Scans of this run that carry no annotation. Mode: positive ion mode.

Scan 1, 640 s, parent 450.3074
226.2661 ... 10; 329.3770 ... 9; 362.3899 ... 9; 363.3720 ... 18; 387.0645 ... 10; 392.4336 ... 100; 405.3217 ... 22; 432.4410 ... 31; 433.4616 ... 9; 441.7260 ... 9

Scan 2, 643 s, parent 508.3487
177.1260 ... 23; 239.9476 ... 25; 395.4145 ... 21; 421.4212 ... 47; 423.2552 ... 40; 431.3597 ... 63; 472.5622 ... 48; 473.2135 ... 41; 490.4244 ... 60; 491.4439 ... 100

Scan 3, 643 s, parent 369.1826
119.0493 ... 4; 121.0660 ... 4; 149.0595 ... 8; 175.0142 ... 6; 257.0574 ... 25; 307.3652 ... 5; 309.1290 ... 9; 313.1196 ... 100; 327.0767 ... 12

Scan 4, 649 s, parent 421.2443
319.2257 ... 100; 337.2400 ... 21; 375.3646 ... 9; 376.3418 ... 66

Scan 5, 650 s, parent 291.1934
149.1055 ... 10; 151.0691 ... 20; 163.0654 ... 7; 169.1580 ... 12; 179.0274 ... 40; 203.1773 ... 6; 207.1035 ... 11; 235.0338 ... 100; 249.2395 ... 8; 273.2260 ... 62

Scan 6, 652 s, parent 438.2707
309.3081 ... 4; 323.3571 ... 6; 381.2055 ... 8; 394.4308 ... 87; 407.3219 ... 5; 420.7417 ... 7; 422.3210 ... 100

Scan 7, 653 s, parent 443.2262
253.2189 ... 49; 277.2023 ... 28; 283.3412 ... 25; 323.2396 ... 37; 355.3535 ... 26; 383.7365 ... 26; 398.2867 ... 25; 425.3285 ... 100; 426.4006 ... 53; 434.4054 ... 42

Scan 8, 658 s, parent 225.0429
105.0332 ... 44; 105.0698 ... 16; 165.0544 ... 5; 166.9572 ... 100; 179.1787 ... 6; 184.9664 ... 6; 197.0962 ... 7; 207.1740 ... 12; 209.0290 ... 19

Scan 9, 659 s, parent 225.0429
70.9547 ... 6; 105.0574 ... 26; 108.9791 ... 10; 113.0828 ... 11; 135.0886 ... 6; 165.1069 ... 16; 184.0202 ... 6; 189.2259 ... 5; 207.2378 ... 100; 209.1341 ... 14

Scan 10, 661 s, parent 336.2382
120.0909 ... 9; 123.0596 ... 13; 219.2294 ... 15; 231.1096 ... 18; 233.1894 ... 16; 251.0288 ... 12; 290.2459 ... 15; 291.2392 ... 50; 318.2796 ... 100; 319.3774 ... 28

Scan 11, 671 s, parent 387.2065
105.0910 ... 22; 269.2747 ... 18; 281.1158 ... 15; 303.0654 ... 14; 327.3120 ... 25; 331.2365 ... 100; 341.1004 ... 19; 342.3662 ... 20; 369.2015 ... 92; 370.3057 ... 32

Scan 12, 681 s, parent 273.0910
106.8615 ... 7; 135.0802 ... 15; 149.0598 ... 23; 157.8580 ... 6; 189.0901 ... 13; 203.1058 ... 13; 213.1300 ... 10; 217.1217 ... 12; 255.1743 ... 27; 273.0912 ... 100

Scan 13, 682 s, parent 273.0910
161.0761 ... 9; 194.9581 ... 9; 199.1909 ... 8; 213.2612 ... 11; 217.1318 ... 16; 227.1169 ... 9; 229.2660 ... 10; 231.1754 ... 9; 255.1876 ... 100; 256.2022 ... 14

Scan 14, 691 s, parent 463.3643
128.8766 ... 11; 321.3244 ... 9; 344.2107 ... 9; 376.4324 ... 87; 418.3589 ... 64; 419.3290 ... 11; 422.4087 ... 13; 445.4373 ... 59; 446.2803 ... 100; 455.1146 ... 34

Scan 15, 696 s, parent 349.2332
108.9472 ... 8; 149.1477 ... 7; 177.0066 ... 7; 221.2202 ... 7; 223.2289 ... 10; 291.2729 ... 20; 303.3036 ... 12; 331.3951 ... 100; 332.2451 ... 13; 340.9504 ... 7

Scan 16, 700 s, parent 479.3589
367.3476 ... 5; 392.3713 ... 100; 419.2330 ... 6; 436.8921 ... 4; 461.4404 ... 14; 462.4274 ... 11

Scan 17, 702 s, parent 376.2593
292.2817 ... 66; 293.3061 ... 80; 302.1974 ... 39; 306.2772 ... 76; 316.1231 ... 33; 318.2072 ... 41; 331.3449 ... 61; 341.1802 ... 39; 358.3663 ... 100; 359.3192 ... 70

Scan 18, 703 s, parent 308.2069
98.1291 ... 7; 116.0688 ... 5; 161.9167 ... 6; 207.1129 ... 100; 224.1390 ... 67; 290.2180 ... 8; 296.8863 ... 7

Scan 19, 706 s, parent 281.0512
123.0832 ... 8; 125.1359 ... 6; 153.1664 ... 6; 161.0917 ... 5; 181.2002 ... 7; 191.2314 ... 6; 197.1915 ... 7; 235.2953 ... 12; 245.2936 ... 24; 263.2555 ... 100

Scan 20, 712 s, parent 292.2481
71.0796 ... 13; 83.0038 ... 8; 111.0472 ... 4; 112.9680 ... 41; 130.9804 ... 100; 170.1315 ... 8; 191.2022 ... 6; 274.2695 ... 17

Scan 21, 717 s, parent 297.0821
112.9743 ... 12; 135.1696 ... 4; 209.1842 ... 5; 219.1465 ... 12; 237.2957 ... 7; 251.2926 ... 10; 261.3097 ... 6; 279.2371 ... 100; 280.1653 ... 5; 281.1148 ... 9

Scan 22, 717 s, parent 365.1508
109.1003 ... 10; 123.1161 ... 8; 133.0852 ... 8; 149.0599 ... 11; 151.1486 ... 6; 284.8725 ... 6; 307.2610 ... 8; 323.2899 ... 6; 347.2587 ... 16; 365.1521 ... 100

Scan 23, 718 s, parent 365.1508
127.0337 ... 7; 133.1725 ... 6; 210.1175 ... 6; 239.1263 ... 23; 291.2690 ... 22; 302.1689 ... 6; 305.3664 ... 5; 307.2582 ... 18; 334.3536 ... 5; 347.3907 ... 100

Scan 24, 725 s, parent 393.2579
207.1128 ... 11; 208.1162 ... 11; 224.1396 ... 7; 225.1423 ... 7; 308.1966 ... 29; 309.2000 ... 100; 375.2469 ... 47; 376.2603 ... 6; 393.2607 ... 9

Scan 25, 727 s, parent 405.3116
169.0901 ... 24; 170.0372 ... 100; 291.2848 ... 9; 307.2824 ... 11; 317.2859 ... 8; 342.2509 ... 7; 347.3575 ... 14; 348.7456 ... 18; 387.3771 ... 30; 388.3292 ... 10

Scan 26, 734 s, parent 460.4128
140.0589 ... 9; 235.2609 ... 5; 317.6677 ... 5; 321.3290 ... 26; 348.3629 ... 100; 360.2473 ... 5; 403.3305 ... 11; 404.2056 ... 47; 442.3584 ... 16; 443.2804 ... 16

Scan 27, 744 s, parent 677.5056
362.2085 ... 6; 426.3244 ... 6; 474.5315 ... 16; 538.4332 ... 100; 565.5206 ... 55; 576.6877 ... 7; 630.6584 ... 8; 643.6657 ... 16; 645.6547 ... 17; 660.4901 ... 9

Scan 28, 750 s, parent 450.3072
309.3721 ... 9; 319.3729 ... 9; 365.0831 ... 11; 387.1450 ... 13; 390.2626 ... 9; 391.2717 ... 9; 392.2732 ... 100; 414.4084 ... 9; 432.2073 ... 34; 433.2687 ... 55

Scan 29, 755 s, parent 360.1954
106.0997 ... 7; 222.1602 ... 9; 226.2477 ... 14; 258.1907 ... 12; 285.1612 ... 10; 299.2405 ... 10; 314.3789 ... 16; 316.3087 ... 8; 325.2490 ... 100; 343.2820 ... 28

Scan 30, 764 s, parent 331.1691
130.0421 ... 11; 149.1163 ... 8; 217.1325 ... 9; 252.9765 ... 16; 255.0407 ... 15; 270.2430 ... 14; 271.2773 ... 91; 289.2275 ... 21; 295.2097 ... 100; 313.1997 ... 97

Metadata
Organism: Homo sapiens
Acquired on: LTQ Orbitrap Velos
Material: primary lung fibroblasts
Time: 12 h
Treatment: icMERS-CoV infection
Method: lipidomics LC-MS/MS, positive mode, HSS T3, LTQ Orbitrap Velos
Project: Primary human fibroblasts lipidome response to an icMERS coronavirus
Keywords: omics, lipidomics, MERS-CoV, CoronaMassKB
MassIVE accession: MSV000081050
